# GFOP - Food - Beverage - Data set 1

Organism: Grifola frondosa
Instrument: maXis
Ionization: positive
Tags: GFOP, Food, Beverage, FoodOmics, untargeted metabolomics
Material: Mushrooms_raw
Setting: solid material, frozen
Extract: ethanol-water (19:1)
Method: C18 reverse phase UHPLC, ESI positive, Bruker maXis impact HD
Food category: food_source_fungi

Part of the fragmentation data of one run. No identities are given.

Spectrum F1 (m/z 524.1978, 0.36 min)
119.0475 3
123.0434 9
136.0752 78
137.0793 7
147.0432 7
165.0541 75
166.0586 9
182.0803 100
183.0847 10
272.1041 3

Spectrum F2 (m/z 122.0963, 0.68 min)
77.0390 19
79.0557 32
95.0492 40
96.0501 5
103.0537 73
104.0577 9
105.0449 86
105.0691 100
106.0474 6
106.0721 26

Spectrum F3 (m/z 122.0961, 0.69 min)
77.0389 16
79.0548 26
95.0493 23
103.0301 4
103.0547 61
104.0581 7
105.0452 58
105.0701 100
106.0493 6
106.0734 13

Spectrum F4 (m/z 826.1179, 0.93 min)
188.0711 20
189.0742 3
203.0515 1
205.0965 14
206.1007 2
540.0045 2
622.0286 100
623.0325 13
624.0315 2

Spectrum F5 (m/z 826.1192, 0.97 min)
146.0588 2
188.0701 31
189.0732 3
203.0521 2
205.0965 18
206.1010 1
540.0085 2
622.0282 100
623.0314 14
624.0312 2

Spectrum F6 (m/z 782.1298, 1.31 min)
144.0809 100
145.0835 11
161.1081 27
162.1084 3
622.0275 26
623.0305 2

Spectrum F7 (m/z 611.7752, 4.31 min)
530.2337 19
558.7607 18
561.2501 40
561.7484 37
580.7697 21
581.2766 20
589.7635 25
590.2570 23
603.7921 23
611.7726 100

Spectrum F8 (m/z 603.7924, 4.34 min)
110.0705 100
120.0795 23
281.1232 67
309.1194 60
392.1580 34
410.1663 64
411.1703 25
505.2372 36
523.2504 32
603.7931 94

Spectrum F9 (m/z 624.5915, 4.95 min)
393.9694 3
413.9750 1
415.9746 1
455.9860 2
475.9927 2
477.9897 5
540.0066 10
558.0168 4
622.0292 100
623.0317 17

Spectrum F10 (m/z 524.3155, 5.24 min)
127.0317 15
145.0429 19
185.0970 12
186.1060 7
277.2153 7
421.2537 31
422.2521 7
480.3262 100
481.3275 31
482.3288 10

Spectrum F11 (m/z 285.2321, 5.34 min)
79.0540 5
105.0724 15
146.9988 5
201.0563 6
215.1561 8
285.2325 100

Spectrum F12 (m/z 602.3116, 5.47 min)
242.1211 16
277.2169 14
295.2270 12
344.1403 24
345.1480 8
352.2299 12
455.2570 100
456.2620 24
457.2597 8
527.2767 11

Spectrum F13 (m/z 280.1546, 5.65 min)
105.0695 10
131.0488 14
133.0636 100
134.0699 10
149.0097 5
163.0736 4
180.1381 5

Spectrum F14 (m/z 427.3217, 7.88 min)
119.0873 72
133.1011 56
147.0790 44
149.1303 44
157.0994 49
171.1158 60
239.1784 46
285.1858 47
409.3128 49
427.3171 100

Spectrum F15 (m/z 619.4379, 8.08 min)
331.9516 4
393.9722 12
413.9792 5
415.9723 8
455.9881 9
475.9933 11
477.9894 17
540.0056 53
558.0181 18
619.4395 100

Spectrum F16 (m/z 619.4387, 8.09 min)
331.9525 6
393.9698 12
413.9768 9
415.9715 8
455.9877 13
475.9945 15
477.9875 30
540.0062 74
558.0168 29
619.4395 100

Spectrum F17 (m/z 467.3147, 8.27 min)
223.0616 5
299.0420 5
465.2941 6
467.3134 100

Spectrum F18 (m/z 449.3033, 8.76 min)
448.3899 7
449.1958 5
449.3044 100

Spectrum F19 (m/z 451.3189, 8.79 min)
282.2811 12
300.2874 8
449.3004 5
451.3191 100

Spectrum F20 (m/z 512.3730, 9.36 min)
183.1176 4
197.1358 4
355.2234 22
356.2304 13
509.2132 4
509.3254 100
509.5343 4
509.5847 7
510.3279 64
510.3946 5

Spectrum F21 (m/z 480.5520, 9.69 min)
355.2271 7
480.5508 100

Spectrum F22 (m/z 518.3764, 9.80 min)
270.3104 15
305.1301 40
361.1902 100
362.1931 25
417.2564 59
418.2625 33
473.3203 21
474.3241 17

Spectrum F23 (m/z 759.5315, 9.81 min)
183.0418 5
184.0727 89
185.0771 5
239.2365 6
261.2200 4
313.2737 5
335.2580 3
573.4888 100
574.4917 41
575.4990 9

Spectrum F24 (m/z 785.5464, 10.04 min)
183.0416 3
184.0729 100
185.0766 6
263.2375 5
337.2761 4
573.4888 9
574.4944 4
599.5048 67
600.5090 25
601.5066 6

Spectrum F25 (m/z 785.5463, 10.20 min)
183.0413 6
184.0728 81
263.2364 6
337.2751 5
573.4893 14
597.4867 15
598.4932 7
599.5045 100
600.5074 41
601.5100 11

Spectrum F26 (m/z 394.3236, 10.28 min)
157.1006 16
183.1176 13
195.1150 22
196.1223 16
209.1317 31
249.1617 22
250.1721 22
251.1793 100
252.1833 12
361.2873 13

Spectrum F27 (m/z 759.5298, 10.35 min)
121.1016 3
183.0423 4
184.0728 36
239.2352 4
261.2202 3
313.2721 5
335.2603 4
573.4874 100
574.4902 36
575.4988 12

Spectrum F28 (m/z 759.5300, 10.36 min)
183.0425 4
184.0732 34
239.2368 5
261.2218 3
313.2735 6
335.2597 2
573.4888 100
574.4917 40
575.4985 12
576.5012 3

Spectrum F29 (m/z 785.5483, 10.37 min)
183.0400 6
184.0730 34
339.2889 4
573.4867 8
574.4834 3
597.4881 5
598.4888 4
599.5043 100
600.5068 41
601.5122 11

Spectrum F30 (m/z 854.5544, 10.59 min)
109.1021 1
123.1170 2
158.0811 18
263.2360 5
337.2759 4
420.3078 5
599.5041 100
600.5066 47
601.5107 8
854.5508 2

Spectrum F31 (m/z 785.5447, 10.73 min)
183.0425 5
184.0727 22
261.2193 3
265.2518 4
339.2891 4
573.4871 8
574.4886 3
599.5049 100
600.5080 43
601.5082 8

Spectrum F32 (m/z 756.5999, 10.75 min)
184.0733 100
259.2424 15
276.2688 89
277.2706 16
300.2901 18
396.3467 13
558.5253 21
573.4880 83
574.4946 23
576.5341 13

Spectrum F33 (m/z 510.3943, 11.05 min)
256.3011 5
410.3018 5
464.3536 13
465.3531 4
507.3325 5
507.5283 5
508.4391 4
508.5817 100
510.3947 27

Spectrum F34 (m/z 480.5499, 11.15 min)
282.2800 11
300.2913 12
480.5500 100

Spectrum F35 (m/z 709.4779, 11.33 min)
148.9972 100
167.0082 10
429.2347 10
467.2574 12
561.4877 42
562.4905 16
573.4872 11
583.4699 54
584.4735 31
709.4772 87

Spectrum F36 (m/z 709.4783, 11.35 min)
148.9971 100
167.0074 11
467.2548 17
561.4880 29
562.4976 17
573.4895 8
583.4686 61
584.4753 28
707.4720 7
709.4792 92

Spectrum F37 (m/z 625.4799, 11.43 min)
345.2419 8
393.9710 3
455.9857 2
475.9973 3
477.9892 4
540.0068 10
558.0208 3
622.0285 100
623.0300 22
625.4817 13

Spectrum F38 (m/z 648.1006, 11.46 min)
380.2576 5
447.2880 8
632.4118 5
645.5507 5
646.5704 4
648.1024 100

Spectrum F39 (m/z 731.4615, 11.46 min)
148.9971 9
287.1991 6
467.2540 6
489.2368 7
561.4901 10
562.4918 5
587.5029 8
609.4984 6
729.5282 10
731.4603 100

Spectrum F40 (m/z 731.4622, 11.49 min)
95.0854 4
148.9955 7
287.1916 6
467.2560 9
489.2405 8
561.4955 8
587.5038 7
609.4877 9
729.5455 16
731.4595 100

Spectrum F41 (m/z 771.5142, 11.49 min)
195.0022 100
327.2253 6
487.2252 7
577.5190 19
578.5238 7
599.5040 17
647.4927 6
768.4731 7
769.4764 84
771.5085 23

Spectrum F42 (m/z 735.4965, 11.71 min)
148.9967 100
587.5008 30
588.5021 16
599.5068 69
609.4841 76
610.4883 38
732.4634 57
732.5887 14
733.4692 17
735.4949 90

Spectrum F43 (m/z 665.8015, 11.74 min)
439.2022 15
440.2093 15
495.2717 98
496.2638 24
551.3311 100
552.3270 28
607.3837 34
608.4048 22
651.7618 19
663.4559 27

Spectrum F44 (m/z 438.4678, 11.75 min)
186.1844 3
436.4480 12
438.4677 100

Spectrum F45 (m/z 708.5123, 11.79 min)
148.9969 10
495.2663 72
496.2677 19
551.3279 85
552.3314 33
607.3914 100
608.3944 42
663.4538 92
664.4568 46
665.4631 10

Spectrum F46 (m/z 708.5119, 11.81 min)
148.9967 12
439.2029 11
495.2664 69
496.2702 23
551.3286 91
552.3319 35
607.3912 100
608.3944 45
663.4531 87
664.4561 47

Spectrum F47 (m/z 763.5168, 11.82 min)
101.0712 100
102.0751 5
120.9663 7
164.0085 18
184.0727 9
599.5055 11
621.4867 16
622.4905 5
719.4606 9
763.5110 8

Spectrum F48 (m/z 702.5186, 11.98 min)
148.9962 13
183.0401 8
239.2375 8
263.2352 6
313.2726 9
573.4821 14
575.5038 100
576.5084 43
577.5095 10
699.4843 12

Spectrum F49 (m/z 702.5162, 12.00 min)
148.9978 12
183.0419 7
263.2354 7
313.2749 7
337.2744 6
573.4826 13
575.5034 100
576.5084 42
577.5119 9
699.4843 10

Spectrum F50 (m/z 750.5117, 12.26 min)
148.9972 100
576.5057 28
601.5170 26
621.4821 20
623.5022 59
624.5020 20
746.4776 15
747.4869 84
748.4948 26
750.5126 38

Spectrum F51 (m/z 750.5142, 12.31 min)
148.9971 100
576.5085 24
577.5132 16
601.5167 29
621.4848 19
623.5031 58
624.4987 24
747.4868 75
748.4902 31
750.5133 34

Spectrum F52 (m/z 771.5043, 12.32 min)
195.0033 100
196.0066 8
489.2407 7
575.5096 7
577.5175 16
578.5163 7
599.5046 20
600.5140 10
769.4738 17
771.4957 45

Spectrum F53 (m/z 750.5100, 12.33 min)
148.9975 100
576.5054 15
601.5188 29
621.4882 18
623.5015 43
624.5032 18
746.4821 14
747.4832 79
748.4867 20
750.5109 27

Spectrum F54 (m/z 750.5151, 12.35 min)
148.9970 100
576.5073 13
601.5182 21
621.4847 14
623.5015 56
624.5045 18
746.4807 10
747.4835 64
748.4885 16
750.5106 29

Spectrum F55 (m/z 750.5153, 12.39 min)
148.9970 100
576.5067 17
601.5193 26
621.4888 19
623.5014 47
624.5055 19
746.4798 13
747.4880 58
748.4935 22
750.5161 30

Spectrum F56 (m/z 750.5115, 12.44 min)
148.9968 100
576.5040 16
601.5195 32
621.4866 16
623.5017 73
624.5084 24
746.4841 14
747.4839 76
748.4883 24
750.5134 44

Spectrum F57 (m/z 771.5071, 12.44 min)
195.0030 100
263.2371 5
325.2113 6
489.2334 5
577.5182 13
578.5203 10
599.5022 15
600.5020 7
769.4781 22
771.4985 59

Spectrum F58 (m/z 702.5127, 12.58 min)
95.0858 5
148.9983 5
183.0431 5
239.2365 8
263.2376 10
313.2735 11
561.4877 10
575.5044 100
576.5054 42
577.5139 12

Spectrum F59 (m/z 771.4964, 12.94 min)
195.0028 50
327.2283 5
467.2522 8
469.2676 5
577.5242 9
578.5262 9
599.5029 7
768.4793 5
769.4778 13
771.4902 100

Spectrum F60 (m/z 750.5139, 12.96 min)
148.9970 100
467.2532 10
469.2638 8
601.5185 32
602.5204 10
623.5014 70
624.5052 25
747.4871 30
748.4941 12
750.5110 39

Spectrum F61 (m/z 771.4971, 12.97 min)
195.0029 62
325.2116 5
327.2266 8
467.2533 7
469.2667 5
489.2357 6
577.5184 8
599.5027 9
769.4745 14
771.4924 100
